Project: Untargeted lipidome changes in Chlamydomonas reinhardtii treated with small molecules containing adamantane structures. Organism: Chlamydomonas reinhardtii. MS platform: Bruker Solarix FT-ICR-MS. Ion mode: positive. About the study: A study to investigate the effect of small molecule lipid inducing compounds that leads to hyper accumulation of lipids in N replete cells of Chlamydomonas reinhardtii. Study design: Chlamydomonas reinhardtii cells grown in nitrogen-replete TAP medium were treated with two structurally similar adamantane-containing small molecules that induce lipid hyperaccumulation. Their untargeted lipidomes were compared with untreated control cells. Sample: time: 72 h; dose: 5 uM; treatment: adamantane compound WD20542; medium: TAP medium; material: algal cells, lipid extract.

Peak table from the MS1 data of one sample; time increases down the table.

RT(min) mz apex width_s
25.68 911.724 2.9e6 19
25.68 884.496 2.4e6 21
25.68 910.667 2.4e6 5
25.68 758.373 2.2e6 10
25.68 645.393 2.0e6 4
25.68 663.412 1.9e6 9
25.71 1214.025 1.7e6 35
25.72 442.325 5.1e6 17
25.72 424.810 1.9e6 17
25.72 885.500 1.8e6 22
25.73 862.584 3.8e6 15
25.73 1924.093 2.9e6 15
25.73 851.605 2.2e6 13
25.73 939.606 1.8e6 15
25.74 849.672 5.4e6 10
25.74 366.254 2.5e6 6
25.75 849.535 3.3e6 17
25.75 889.659 2.8e6 9
25.75 851.668 2.7e6 11
25.75 579.504 2.6e6 9
25.75 442.342 2.6e6 13
25.75 910.564 2.3e6 22
25.75 889.574 2.1e6 12
25.75 926.636 2.0e6 15
25.75 893.432 1.8e6 26
25.76 872.494 6.2e6 21
25.76 1932.392 5.1e6 15
25.76 748.505 1.7e6 10
25.77 910.633 4.1e6 19
25.78 952.764 2.8e6 21
25.78 952.666 2.3e6 20
25.78 1213.019 1.9e6 40
25.78 708.514 1.8e6 5
25.80 816.571 3.3e6 5
25.80 925.730 3.1e6 24
25.80 928.664 1.7e6 5
25.81 925.568 1.7e6 23
25.82 925.639 3.0e6 20
25.82 761.575 2.9e6 7
25.82 644.967 2.1e6 7
25.83 663.437 3.2e6 27
25.83 645.536 1.7e6 7
25.84 678.644 2.7e6 8
25.85 863.641 6.0e6 17
25.85 928.714 1.7e6 5
25.85 366.306 1.7e6 9
25.86 1940.760 4.5e6 15
25.86 790.565 3.4e6 4
25.86 891.655 2.0e6 7
25.86 732.628 2.0e6 12
25.86 888.731 1.8e6 6
25.87 593.588 5.7e6 15
25.87 678.670 3.5e6 12
25.87 742.491 1.9e6 16
25.87 663.402 1.9e6 17
25.87 818.615 1.7e6 7
25.88 720.543 7.0e6 18
25.88 593.569 5.8e6 9
25.88 720.566 4.5e6 20
25.88 593.519 3.4e6 13
25.88 720.461 3.4e6 22
25.88 645.470 2.8e6 2
25.88 431.306 2.1e6 19
25.88 678.628 2.0e6 14
25.89 862.605 6.8e6 17
25.89 862.525 4.9e6 19
25.92 646.139 2.4e6 5
25.92 721.569 2.0e6 20
25.92 645.673 1.9e6 5
25.92 747.553 1.7e6 19
25.93 594.578 2.9e6 4
25.93 746.511 1.8e6 17
25.94 851.621 3.4e6 11
25.94 1031.607 2.0e6 8
25.96 928.723 2.3e6 7
25.96 748.497 2.1e6 27
25.96 852.553 1.8e6 19
25.97 912.736 3.0e6 35
25.97 891.646 2.9e6 11
25.97 954.777 2.5e6 18
25.97 928.652 2.0e6 13
25.98 927.747 3.0e6 3
25.99 864.618 2.2e6 13
25.99 1031.647 2.1e6 21
25.99 926.708 1.7e6 5
26.01 886.573 7.5e6 19
26.01 871.547 6.9e6 3
26.01 1940.730 4.5e6 16
26.01 851.550 2.9e6 19
26.01 954.681 2.3e6 11
26.01 682.545 2.0e6 22
26.02 443.333 3.1e6 21
26.02 927.651 2.9e6 23
26.02 927.700 2.5e6 16
26.02 913.741 1.8e6 17
26.02 892.681 1.7e6 22
26.03 851.655 5.9e6 18
26.03 912.683 3.1e6 17
26.03 646.623 2.1e6 3
26.03 954.606 1.9e6 12
26.03 912.578 1.7e6 29
26.04 734.645 1.7e6 9
26.05 912.644 2.7e6 33
26.06 733.541 7.4e6 7
26.06 813.593 2.3e6 9
26.08 354.279 2.3e6 15
26.08 865.631 1.8e6 7
26.09 913.648 1.7e6 25
26.11 709.518 7.3e6 4
26.11 886.635 6.8e6 11
26.11 1932.362 5.1e6 16
26.12 864.680 3.3e6 7
26.12 1944.942 2.8e6 16
26.12 746.525 1.7e6 8
26.12 645.738 1.7e6 8
26.13 893.608 1.8e6 15
26.14 871.467 7.7e6 16
26.14 890.665 5.6e6 5
26.14 367.262 2.0e6 11
26.15 733.507 2.9e6 10
26.16 1936.536 5.6e6 16
26.16 735.391 2.4e6 10
26.17 1928.204 4.2e6 16
26.17 891.618 3.0e6 22
26.17 766.592 1.8e6 19
26.18 354.262 5.2e6 21
26.19 865.611 3.0e6 14
26.19 864.542 2.9e6 23
26.19 890.545 2.6e6 21
26.19 928.538 2.4e6 9
26.19 824.601 2.0e6 15
26.19 772.574 2.0e6 17
26.21 871.534 7.0e6 21
26.21 954.509 2.3e6 17
26.22 890.610 4.5e6 18
26.22 760.387 3.7e6 7
26.22 845.601 2.1e6 15
26.22 892.621 1.9e6 7
26.23 782.550 7.4e6 7
26.23 864.606 5.4e6 15
26.23 889.736 5.4e6 7
26.23 891.697 3.7e6 6
26.23 607.553 2.2e6 10
26.24 853.632 4.5e6 19
26.24 183.642 3.3e6 11
26.24 190.145 3.3e6 7
26.24 409.295 3.0e6 13
26.24 853.568 2.3e6 17
26.24 245.197 2.1e6 7
26.24 854.704 2.0e6 11
26.24 782.510 2.0e6 15
26.24 865.546 1.8e6 21
26.25 888.588 4.3e6 21
26.25 406.293 3.9e6 13
26.25 1944.969 2.9e6 27
26.25 444.341 2.2e6 15
26.25 406.308 2.1e6 13
26.26 709.546 6.2e6 13
26.26 818.512 4.7e6 15
26.26 380.822 2.8e6 8
26.27 812.507 6.0e6 16
26.27 796.592 4.6e6 13
26.27 954.582 3.8e6 7
26.27 795.487 2.6e6 17
26.27 928.428 2.0e6 21
26.27 838.534 1.7e6 17
26.28 795.543 5.5e6 12
26.28 838.597 3.6e6 14
26.28 760.307 2.4e6 7
26.28 845.655 2.3e6 17
26.29 864.666 7.0e6 17
26.29 253.524 5.8e6 17
26.29 792.506 5.8e6 17
26.29 819.572 5.4e6 13
26.29 396.290 4.3e6 17
26.29 190.154 4.1e6 9
26.29 354.274 2.4e6 18
26.31 708.418 4.4e6 14
26.31 253.869 2.7e6 9
26.31 406.319 2.1e6 5
26.32 838.651 5.1e6 15
26.32 872.529 3.6e6 7
26.32 929.508 2.2e6 25
26.32 914.729 1.9e6 7
26.32 183.901 1.9e6 5
26.33 812.445 3.6e6 12
26.33 381.291 3.2e6 17
26.34 190.149 5.4e6 11
26.34 183.637 3.6e6 5
26.34 154.423 3.1e6 6
26.34 818.449 2.7e6 15
26.34 770.535 2.2e6 15
26.34 396.306 2.1e6 28
26.34 892.632 1.7e6 7
26.35 190.146 5.6e6 10
26.35 734.244 4.5e6 27
26.35 794.611 3.6e6 9
26.35 253.873 2.8e6 11
26.35 938.591 2.7e6 11
26.35 866.621 2.2e6 13
